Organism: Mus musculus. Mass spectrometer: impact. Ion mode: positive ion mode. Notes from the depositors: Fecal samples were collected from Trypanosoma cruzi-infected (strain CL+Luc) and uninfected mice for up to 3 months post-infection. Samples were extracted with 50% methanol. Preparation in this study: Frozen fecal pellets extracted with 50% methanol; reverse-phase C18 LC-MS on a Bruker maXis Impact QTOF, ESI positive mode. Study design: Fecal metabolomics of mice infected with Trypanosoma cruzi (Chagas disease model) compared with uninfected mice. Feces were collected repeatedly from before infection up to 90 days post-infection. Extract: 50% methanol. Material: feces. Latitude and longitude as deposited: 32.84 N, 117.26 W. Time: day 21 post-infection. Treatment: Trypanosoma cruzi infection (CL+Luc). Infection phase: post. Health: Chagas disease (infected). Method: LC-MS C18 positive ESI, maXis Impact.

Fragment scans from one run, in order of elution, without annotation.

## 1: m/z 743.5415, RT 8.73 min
117.096 [9999]
175.138 [6972]
447.294 [4582]
563.379 [4406]
505.338 [4238]
389.253 [3911]
679.459 [3540]
233.180 [3447]
621.419 [3405]
186.128 [3112]
496.330 [3003]
115.082 [2741]
108.091 [2690]
157.108 [2583]
438.289 [2573]
737.500 [2514]
467.308 [2355]
738.513 [2052]
342.223 [2019]
87.051 [1900]
351.222 [1716]
554.376 [1514]
313.203 [1496]
99.087 [1472]
206.144 [1472]
137.113 [1446]
622.421 [1345]
409.277 [1337]
525.857 [1261]
564.378 [1228]
467.818 [1186]
380.250 [1177]
195.153 [1144]
177.121 [1127]
409.770 [1110]
506.345 [1110]

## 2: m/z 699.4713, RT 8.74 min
117.096 [9999]
175.137 [7872]
157.125 [7590]
639.763 [6634]
210.047 [5048]
389.218 [4484]
697.419 [4462]
644.432 [3810]
670.459 [3810]
99.086 [3691]
447.293 [3667]
697.087 [3411]
389.254 [3271]
186.131 [3224]
505.340 [3224]
679.452 [3061]
313.205 [3037]
115.080 [2780]
133.093 [2641]
371.239 [2616]
117.059 [2570]
233.178 [2500]
390.247 [2476]
563.364 [2429]
644.105 [2220]
621.388 [2125]
101.102 [2079]
108.092 [2055]
331.209 [1986]
355.069 [1938]
622.393 [1892]
81.038 [1822]
505.307 [1822]
670.960 [1775]

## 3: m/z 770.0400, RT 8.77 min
117.096 [9999]
175.137 [5839]
157.126 [4526]
233.179 [4250]
115.080 [3964]
99.087 [3589]
108.091 [3244]
186.127 [3244]
477.271 [2881]
157.109 [2583]
361.183 [2400]
563.380 [2297]
389.255 [2263]
767.474 [1886]
103.045 [1748]
651.399 [1748]
447.297 [1737]
505.335 [1714]
709.433 [1645]
419.227 [1588]
535.311 [1520]
768.481 [1485]
215.152 [1451]
331.213 [1360]
244.163 [1280]
291.216 [1200]
205.112 [1177]
593.335 [1166]
87.049 [1052]
448.295 [1028]
429.283 [983]
313.199 [892]
594.367 [880]

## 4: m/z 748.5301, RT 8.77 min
745.183 [9999]
745.514 [6376]
744.849 [5165]
175.137 [4318]
117.096 [4077]
745.846 [3850]
157.126 [2085]
87.049 [1786]
433.250 [1621]
447.295 [1549]
115.081 [1533]
505.331 [1282]
746.181 [1246]
186.127 [1219]
665.399 [1210]
99.086 [1189]
108.091 [1158]
607.361 [1132]
233.178 [1055]
389.251 [1024]
549.329 [988]
103.045 [967]
746.520 [926]
723.449 [885]
375.197 [865]
291.221 [834]
385.247 [829]
563.375 [787]
177.118 [746]
166.132 [695]
215.165 [648]
621.424 [638]
133.089 [602]
331.213 [592]
371.244 [592]
491.282 [571]

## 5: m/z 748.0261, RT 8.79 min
745.180 [9999]
744.848 [8427]
745.515 [7719]
745.851 [4299]
175.138 [4187]
117.095 [3818]
233.179 [2131]
157.128 [2114]
99.085 [2047]
115.082 [1830]
447.292 [1816]
746.184 [1678]
108.091 [1474]
665.408 [1402]
87.051 [1380]
389.254 [1318]
161.085 [1167]
505.328 [1141]
607.370 [1114]
186.129 [1106]
103.044 [1092]
563.379 [1092]
385.239 [1026]
549.330 [1026]
491.286 [995]
157.109 [910]
433.240 [853]
371.242 [839]
723.454 [804]
215.166 [799]
177.123 [763]
137.111 [742]
176.142 [720]
179.102 [706]
679.466 [701]
746.512 [701]

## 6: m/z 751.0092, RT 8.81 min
751.000 [9999]
117.096 [1656]
175.139 [1308]
447.296 [1076]
723.453 [924]
389.257 [885]
607.379 [847]
747.825 [704]
233.177 [701]
747.490 [697]
433.246 [641]
313.199 [634]
505.336 [629]
157.108 [612]
549.330 [595]
665.413 [566]
99.085 [559]
748.144 [554]
157.126 [544]
491.286 [537]
563.374 [520]
375.200 [518]
115.081 [474]
331.219 [472]
621.416 [469]
103.043 [457]
385.239 [452]
724.463 [445]
666.415 [428]
679.463 [416]
721.492 [390]
371.247 [365]
448.304 [353]
133.091 [351]
176.142 [310]
208.126 [278]

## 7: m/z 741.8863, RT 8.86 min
175.137 [9999]
117.095 [9106]
447.295 [7021]
621.415 [6279]
505.335 [5742]
737.504 [5732]
233.178 [5703]
496.330 [5468]
99.086 [5131]
389.254 [5073]
679.462 [4877]
409.273 [4858]
467.309 [4736]
108.091 [4714]
563.375 [4492]
157.126 [4482]
438.290 [4145]
525.349 [4055]
115.080 [3984]
739.467 [3444]
380.244 [3078]
371.244 [3039]
87.049 [3017]
409.772 [2907]
467.810 [2856]
215.149 [2683]
554.874 [2459]
583.398 [2439]
612.410 [2357]
313.203 [2326]
186.128 [2286]
429.287 [2164]
739.982 [2154]
554.369 [1931]
622.421 [1920]
564.377 [1839]

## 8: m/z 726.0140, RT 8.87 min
117.096 [9999]
175.138 [5956]
115.081 [5688]
233.178 [4182]
447.291 [3064]
389.258 [2868]
87.050 [2780]
108.091 [2732]
157.128 [2636]
99.087 [2379]
186.128 [2272]
117.060 [2060]
505.328 [2027]
621.409 [1709]
157.108 [1667]
389.224 [1587]
723.126 [1553]
137.112 [1512]
291.219 [1505]
563.378 [1471]
622.385 [1254]
447.257 [1247]
313.204 [1193]
331.208 [1180]
166.134 [1159]
175.101 [1139]
723.469 [1078]
679.412 [1064]
89.067 [942]
101.066 [942]
215.171 [915]
564.346 [793]
81.038 [726]
133.091 [705]
158.129 [698]
724.130 [698]

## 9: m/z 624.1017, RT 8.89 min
622.030 [9999]
540.006 [1304]
175.136 [1237]
117.096 [1193]
621.417 [1037]
389.254 [964]
115.082 [912]
99.087 [847]
177.117 [632]
157.126 [598]
331.212 [546]
437.245 [532]
447.293 [532]
133.089 [515]
621.378 [477]
393.971 [460]
505.333 [446]
558.016 [439]
157.106 [411]
448.290 [384]
477.981 [377]
563.369 [359]
233.180 [349]
184.897 [328]
506.338 [301]
600.020 [297]
87.053 [294]
561.366 [290]
210.049 [273]
553.322 [273]
144.083 [266]
620.732 [266]

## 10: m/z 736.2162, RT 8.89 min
117.096 [9999]
175.137 [6752]
447.294 [4899]
233.179 [4658]
115.080 [4045]
679.460 [3462]
99.085 [3383]
438.288 [3261]
157.127 [2964]
505.338 [2905]
621.414 [2785]
108.091 [2529]
389.260 [2492]
563.374 [2407]
87.049 [2336]
409.274 [2272]
733.142 [2002]
467.310 [1852]
380.249 [1731]
733.476 [1631]
157.110 [1525]
496.334 [1517]
166.132 [1510]
291.221 [1488]
409.774 [1389]
429.281 [1382]
313.204 [1346]
732.801 [1296]
554.376 [1274]
506.343 [1268]
503.323 [1254]
186.127 [1218]
680.464 [1211]
448.302 [1182]
331.212 [1161]
101.102 [1153]

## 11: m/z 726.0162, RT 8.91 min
117.096 [9999]
175.137 [8759]
115.080 [5107]
157.127 [5024]
233.178 [3247]
99.086 [2890]
389.255 [2524]
87.049 [2484]
722.490 [2304]
137.112 [2037]
563.348 [1842]
505.301 [1704]
505.334 [1697]
447.291 [1655]
108.090 [1566]
186.128 [1566]
133.092 [1404]
389.210 [1283]
663.769 [1177]
621.440 [1169]
722.789 [1047]
723.010 [1039]
679.434 [1031]
166.131 [1006]
723.465 [998]
244.163 [966]
313.202 [950]
425.309 [917]
255.158 [901]
215.146 [861]
117.058 [844]
448.269 [836]
251.191 [820]
621.406 [804]
723.788 [804]
116.085 [795]

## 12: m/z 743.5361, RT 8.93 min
117.096 [9999]
447.298 [8598]
175.137 [8336]
505.337 [8264]
679.462 [8193]
563.379 [7273]
737.506 [6987]
233.180 [6620]
389.253 [6096]
621.425 [5781]
115.080 [5495]
496.335 [5152]
157.126 [4725]
99.086 [4625]
186.129 [4177]
380.247 [4168]
438.295 [3884]
738.513 [3498]
351.228 [3224]
409.268 [3124]
108.092 [3053]
467.304 [2922]
680.465 [2910]
291.220 [2607]
409.772 [2505]
313.206 [2464]
525.358 [2423]
331.211 [2403]
215.152 [2342]
87.050 [2292]
622.421 [2230]
496.835 [2210]
506.338 [2210]
273.193 [2160]
467.810 [2160]
244.171 [2079]

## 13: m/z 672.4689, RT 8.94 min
670.458 [9999]
670.962 [6127]
669.450 [6103]
117.096 [3679]
669.952 [3552]
175.135 [2666]
133.090 [2573]
505.336 [2060]
115.082 [1979]
157.126 [1968]
233.180 [1399]
87.050 [1302]
447.291 [1240]
210.048 [1071]
108.091 [1030]
670.711 [1015]
255.159 [969]
99.084 [953]
615.413 [938]
177.118 [892]
563.382 [866]
487.319 [856]
389.253 [795]
615.080 [779]
144.084 [763]
614.750 [753]
371.244 [687]
625.371 [682]
670.083 [651]
665.081 [589]
393.211 [584]
184.893 [559]
609.386 [548]
651.432 [543]
331.211 [538]
431.282 [538]

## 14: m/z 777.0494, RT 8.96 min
117.096 [9999]
175.137 [7480]
157.128 [5590]
115.081 [3867]
233.179 [3857]
157.108 [3093]
99.086 [2776]
108.091 [2776]
505.344 [2651]
389.251 [2585]
447.291 [2430]
291.220 [2304]
103.043 [2187]
665.424 [2069]
137.113 [2062]
723.448 [1892]
186.131 [1731]
433.249 [1723]
375.203 [1709]
563.380 [1656]
118.100 [1642]
133.091 [1612]
607.378 [1605]
549.324 [1554]
166.132 [1443]
491.288 [1421]
177.117 [1413]
679.465 [1413]
179.104 [1252]
666.413 [1208]
448.297 [1119]
81.038 [1097]
173.121 [1060]
215.166 [1045]
87.050 [1038]
737.506 [928]

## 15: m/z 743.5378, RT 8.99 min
117.096 [9999]
175.138 [8632]
563.377 [7148]
621.422 [6342]
157.128 [6176]
467.313 [5908]
737.500 [5800]
447.297 [5507]
233.176 [4897]
115.080 [4809]
679.463 [4768]
505.336 [4646]
389.253 [4426]
496.330 [4221]
438.290 [4130]
186.128 [3945]
99.086 [3928]
409.269 [3659]
380.249 [3405]
157.110 [3357]
108.091 [3056]
351.229 [3056]
680.462 [2372]
371.244 [2314]
331.211 [2298]
525.355 [2274]
506.337 [2250]
176.140 [2110]
313.203 [2070]
137.112 [1972]
87.052 [1931]
564.387 [1776]
554.374 [1752]
583.396 [1727]
166.134 [1703]
409.772 [1703]

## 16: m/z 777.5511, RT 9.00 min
117.096 [9999]
175.138 [8007]
157.125 [5009]
233.179 [4733]
186.129 [3430]
389.257 [3349]
371.246 [2578]
447.293 [2558]
505.337 [2486]
99.085 [2431]
108.092 [2320]
607.367 [2009]
115.078 [1972]
87.048 [1789]
621.419 [1789]
665.412 [1660]
723.446 [1651]
103.045 [1514]
137.113 [1514]
563.379 [1339]
215.166 [1302]
291.217 [1165]
118.099 [1138]
545.371 [1138]
173.122 [1119]
491.280 [1092]
723.488 [1037]
737.484 [1037]
433.247 [1000]
331.210 [991]
158.130 [972]
722.805 [954]
549.327 [871]
101.068 [862]
231.161 [844]
197.118 [817]

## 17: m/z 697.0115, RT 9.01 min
117.096 [9999]
175.138 [7074]
447.296 [6733]
505.336 [6220]
389.253 [5317]
621.417 [4465]
233.178 [4204]
563.379 [3886]
99.086 [3591]
186.128 [3274]
115.080 [3147]
157.127 [3083]
679.456 [2922]
313.201 [2895]
331.208 [2372]
108.090 [2032]
87.050 [2026]
680.462 [1737]
371.242 [1665]
448.296 [1598]
157.109 [1504]
564.385 [1470]
133.090 [1380]
137.113 [1348]
506.334 [1297]
694.420 [1286]
103.043 [1252]
503.319 [1186]
622.425 [1152]
177.115 [1113]
545.368 [1041]
429.281 [963]
694.766 [952]
387.235 [936]
234.183 [908]
487.323 [902]

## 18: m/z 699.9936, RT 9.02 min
698.450 [9999]
698.118 [7825]
447.296 [7808]
505.335 [7619]
117.095 [6637]
389.254 [6553]
563.379 [6137]
175.137 [5499]
621.418 [4462]
679.460 [3589]
233.178 [3358]
331.214 [3203]
186.129 [2985]
506.338 [2762]
448.297 [2653]
115.081 [2309]
157.110 [2204]
157.124 [2033]
313.203 [1906]
680.470 [1854]
564.382 [1625]
210.049 [1538]
694.765 [1464]
99.084 [1366]
622.415 [1292]
390.255 [1166]
89.065 [1045]
177.119 [1045]
503.324 [1028]
371.247 [993]
118.099 [982]
215.145 [959]
521.339 [896]
87.049 [884]
255.158 [844]
424.167 [787]

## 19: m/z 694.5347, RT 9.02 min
117.096 [9999]
175.137 [6908]
447.295 [6376]
505.336 [5952]
233.179 [5273]
389.255 [4711]
563.378 [4448]
621.417 [4287]
99.086 [4150]
157.126 [2920]
157.111 [2759]
679.463 [2656]
331.211 [2126]
313.202 [2052]
186.127 [1908]
115.081 [1885]
680.465 [1827]
133.090 [1776]
177.119 [1712]
564.383 [1528]
691.435 [1431]
108.093 [1350]
371.242 [1339]
429.283 [1265]
448.297 [1189]
197.116 [1184]
137.112 [1161]
692.457 [1115]
101.101 [1028]
506.340 [1017]
255.161 [1011]
210.049 [965]
487.322 [931]
291.224 [897]
622.421 [897]
158.131 [873]

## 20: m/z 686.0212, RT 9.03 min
683.438 [9999]
683.773 [9604]
684.108 [8593]
117.096 [5395]
175.136 [4311]
684.441 [4223]
389.253 [4162]
157.127 [4040]
447.295 [3947]
505.337 [3388]
563.380 [3227]
115.080 [3005]
233.178 [2878]
108.092 [2407]
621.418 [2347]
157.108 [2031]
87.050 [1870]
679.461 [1775]
313.201 [1701]
99.086 [1661]
133.091 [1560]
210.045 [1284]
331.209 [1257]
390.254 [1056]
445.281 [914]
680.446 [887]
622.427 [847]
679.750 [793]
564.385 [787]
291.210 [773]
683.685 [753]
387.235 [740]
429.287 [740]
371.244 [713]
680.086 [699]
433.288 [693]

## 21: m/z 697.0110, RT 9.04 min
117.096 [9999]
175.136 [7817]
447.296 [6655]
505.337 [5761]
389.254 [4897]
233.178 [4636]
563.377 [4440]
115.080 [3662]
157.126 [3376]
679.458 [3264]
621.419 [3105]
331.212 [2602]
157.108 [2433]
99.085 [2401]
87.049 [2215]
186.128 [2189]
448.298 [2071]
693.787 [2040]
390.259 [1892]
108.092 [1802]
371.245 [1616]
564.378 [1611]
313.199 [1600]
506.344 [1553]
255.161 [1431]
133.091 [1415]
622.418 [1410]
680.461 [1330]
89.066 [1213]
197.119 [1160]
210.044 [1150]
693.439 [1139]
137.113 [1055]
695.426 [1055]
694.122 [1033]
561.359 [1007]

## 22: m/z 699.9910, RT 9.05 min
699.981 [9999]
698.459 [3104]
117.096 [2658]
175.137 [1915]
447.295 [1891]
505.336 [1482]
698.119 [1470]
563.377 [1452]
389.253 [1325]
621.419 [989]
115.081 [923]
157.126 [915]
233.179 [879]
133.090 [786]
679.450 [656]
157.109 [524]
177.118 [512]
99.086 [511]
313.201 [496]
371.244 [487]
622.424 [467]
87.050 [457]
331.210 [457]
186.128 [421]
390.256 [409]
506.339 [362]
81.037 [334]
564.377 [330]
680.468 [322]
291.224 [304]
448.302 [292]
429.285 [280]
118.098 [275]
697.446 [275]
176.141 [270]
273.170 [264]

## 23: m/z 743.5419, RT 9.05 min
175.136 [9999]
117.096 [9838]
505.336 [6059]
233.179 [5976]
621.423 [5942]
563.378 [5620]
157.126 [5278]
447.293 [5190]
679.459 [4924]
525.356 [4455]
737.500 [3974]
108.091 [3877]
389.252 [3862]
409.275 [3466]
115.080 [3452]
99.085 [3430]
87.050 [3200]
467.313 [3174]
186.128 [3083]
438.293 [3005]
496.332 [2839]
380.250 [2678]
738.507 [2614]
157.108 [2517]
166.133 [2489]
438.790 [2293]
622.423 [2252]
313.202 [2231]
496.833 [2071]
680.460 [1861]
331.211 [1855]
525.849 [1806]
554.375 [1778]
137.111 [1709]
682.786 [1709]
117.060 [1604]

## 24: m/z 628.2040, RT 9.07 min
355.073 [9999]
223.068 [6196]
299.065 [5458]
285.013 [4099]
356.074 [3491]
359.031 [2761]
225.047 [2558]
371.105 [2553]
357.071 [1772]
300.066 [1481]
281.054 [1271]
224.068 [1109]
429.091 [1036]
372.105 [968]
286.013 [946]
360.032 [916]
297.087 [887]
267.003 [831]
73.053 [809]
149.050 [796]
167.060 [786]
301.063 [718]
373.096 [696]
341.019 [664]
287.010 [663]
91.063 [550]
430.092 [518]
282.055 [435]
361.030 [428]
207.036 [412]
226.047 [398]
358.070 [367]
445.124 [294]
431.093 [289]
117.096 [283]
303.024 [267]

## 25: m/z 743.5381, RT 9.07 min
117.096 [9999]
175.138 [7050]
233.179 [6801]
505.336 [6645]
679.464 [6557]
621.421 [6020]
447.298 [5952]
737.498 [5024]
563.371 [5009]
438.291 [4829]
115.080 [4733]
157.127 [4270]
389.253 [4121]
496.339 [3803]
157.109 [3589]
409.272 [3305]
467.311 [3152]
186.128 [3137]
87.050 [3098]
99.086 [3037]
738.508 [3022]
525.356 [2895]
622.428 [2868]
108.091 [2524]
137.111 [2363]
554.372 [2317]
525.854 [2229]
380.245 [1986]
273.197 [1940]
215.150 [1811]
291.220 [1798]
448.300 [1798]
680.471 [1750]
371.247 [1683]
467.817 [1664]
331.210 [1656]

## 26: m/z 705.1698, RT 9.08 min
117.095 [9999]
175.136 [5434]
133.090 [3720]
99.085 [3015]
233.179 [3015]
702.084 [2558]
87.048 [2445]
89.065 [2379]
177.117 [2245]
157.124 [2226]
103.044 [2084]
447.294 [1921]
115.079 [1827]
667.420 [1780]
621.422 [1712]
649.106 [1665]
702.436 [1665]
703.129 [1665]
377.217 [1570]
701.753 [1542]
702.779 [1494]
449.272 [1484]
389.246 [1456]
407.228 [1351]
221.143 [1332]
59.056 [1313]
653.407 [1294]
493.299 [1256]
419.267 [1237]
487.325 [1237]
648.764 [1208]
432.272 [1132]
291.220 [1122]
695.441 [1103]
567.345 [1084]
649.435 [1084]

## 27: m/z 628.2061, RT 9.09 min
355.073 [9999]
223.068 [6225]
299.065 [5561]
285.012 [4223]
356.073 [3628]
225.047 [3115]
359.032 [2746]
371.104 [2149]
357.069 [2069]
300.066 [1682]
281.054 [1413]
224.067 [1345]
286.013 [1219]
267.002 [1200]
73.053 [972]
167.060 [905]
429.091 [889]
301.064 [806]
372.104 [806]
360.031 [786]
149.049 [716]
297.084 [705]
341.019 [651]
287.010 [610]
361.029 [575]
226.047 [570]
373.091 [568]
91.063 [522]
282.053 [434]
358.069 [429]
430.093 [369]
227.042 [330]
207.035 [325]
303.024 [324]
268.003 [280]
445.121 [272]

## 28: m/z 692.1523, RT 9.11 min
117.096 [9999]
175.138 [5512]
233.179 [5136]
447.297 [4702]
133.091 [4238]
115.081 [4199]
389.252 [3584]
505.336 [3122]
87.050 [2697]
89.064 [2697]
621.415 [2668]
177.119 [2629]
563.380 [2485]
99.085 [2428]
157.127 [2408]
157.110 [2245]
103.045 [2119]
679.463 [1821]
371.242 [1763]
503.317 [1763]
623.402 [1695]
108.092 [1638]
186.131 [1551]
347.207 [1512]
445.278 [1493]
634.434 [1493]
166.131 [1483]
147.073 [1473]
681.442 [1455]
651.432 [1445]
579.375 [1396]
688.775 [1359]
391.235 [1349]
118.098 [1339]
405.255 [1272]
166.094 [1233]

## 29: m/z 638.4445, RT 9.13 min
87.049 [9999]
117.094 [6650]
175.137 [4436]
389.251 [3698]
447.292 [3498]
115.081 [3176]
99.085 [3083]
233.176 [2976]
636.151 [2907]
108.090 [2761]
635.407 [2749]
635.151 [2654]
203.132 [2573]
157.126 [2413]
617.409 [2198]
133.089 [1983]
635.076 [1930]
81.040 [1783]
89.064 [1662]
635.658 [1662]
313.199 [1649]
617.906 [1649]
563.370 [1582]
621.393 [1555]
468.294 [1542]
103.042 [1528]
487.323 [1501]
505.331 [1501]
88.054 [1488]
157.109 [1354]
454.268 [1354]

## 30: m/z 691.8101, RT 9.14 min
117.096 [9999]
175.136 [6171]
133.091 [5126]
157.126 [4067]
233.177 [3867]
115.080 [3559]
177.118 [3369]
505.336 [3171]
99.085 [3029]
447.295 [2751]
87.049 [2641]
621.419 [2531]
389.255 [2413]
108.090 [2333]
186.129 [2103]
563.375 [2014]
623.405 [1954]
679.454 [1894]
506.339 [1645]
176.144 [1535]
491.314 [1476]
565.356 [1476]
681.437 [1455]
331.217 [1445]
89.065 [1416]
103.045 [1406]
327.205 [1356]
144.080 [1296]
380.245 [1296]
564.372 [1276]
215.163 [1226]
349.190 [1207]
429.283 [1207]
449.274 [1177]
639.392 [1177]
291.220 [1166]
